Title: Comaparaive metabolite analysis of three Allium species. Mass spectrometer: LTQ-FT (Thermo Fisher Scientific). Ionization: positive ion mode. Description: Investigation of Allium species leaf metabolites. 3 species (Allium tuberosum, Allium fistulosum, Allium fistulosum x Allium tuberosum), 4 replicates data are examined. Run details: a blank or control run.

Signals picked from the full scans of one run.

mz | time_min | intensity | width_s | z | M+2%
236.184 | 35.39 | 4.6e4 | 24 | - | -
481.141 | 35.42 | 1.7e4 | 36 | - | -
235.183 | 35.45 | 2.9e4 | 11 | - | -
283.104 | 35.45 | 2.0e4 | 81 | - | -
1132.736 | 35.45 | 1.4e4 | 26 | - | -
317.096 | 35.45 | 1.1e4 | 13 | - | -
359.744 | 35.48 | 2.4e4 | 47 | - | -
810.950 | 35.48 | 1.9e4 | 95 | - | -
378.029 | 35.48 | 1.8e4 | 21 | - | -
182.985 | 35.48 | 1.3e4 | 15 | - | -
241.068 | 35.48 | 1.0e4 | 9 | - | -
269.812 | 35.51 | 2.2e4 | 91 | - | -
481.156 | 35.51 | 1.5e4 | 20 | - | -
308.000 | 35.54 | 2.4e4 | 73 | - | -
284.098 | 35.57 | 2.3e4 | 110 | - | -
539.624 | 35.57 | 2.1e4 | 63 | - | -
613.164 | 35.57 | 1.4e4 | 28 | - | -
389.100 | 35.57 | 9.4e3 | 32 | - | -
391.112 | 35.60 | 2.7e4 | 19 | - | -
683.087 | 35.60 | 1.3e4 | 21 | - | -
633.977 | 35.64 | 2.7e4 | 147 | - | -
215.849 | 35.64 | 1.7e4 | 32 | - | -
707.996 | 35.64 | 1.4e4 | 19 | - | -
241.076 | 35.67 | 4.8e4 | 17 | - | -
223.015 | 35.67 | 2.5e4 | 56 | - | -
464.135 | 35.67 | 2.0e4 | 20 | - | -
537.138 | 35.67 | 8.8e3 | 11 | - | -
264.091 | 35.70 | 5.0e4 | 11 | - | -
241.071 | 35.70 | 2.6e4 | 41 | - | -
242.077 | 35.70 | 2.2e4 | 22 | - | -
534.042 | 35.70 | 1.5e4 | 11 | - | -
265.090 | 35.70 | 1.3e4 | 37 | - | -
389.105 | 35.70 | 8.8e3 | 13 | - | -
811.937 | 35.70 | 6.8e3 | 15 | - | -
541.280 | 35.73 | 2.6e4 | 21 | - | -
269.813 | 35.73 | 1.9e4 | 21 | - | -
682.090 | 35.76 | 4.5e4 | 75 | - | -
812.418 | 35.76 | 2.6e4 | 107 | - | -
558.919 | 35.83 | 3.2e4 | 60 | - | -
539.615 | 35.83 | 2.0e4 | 37 | - | -
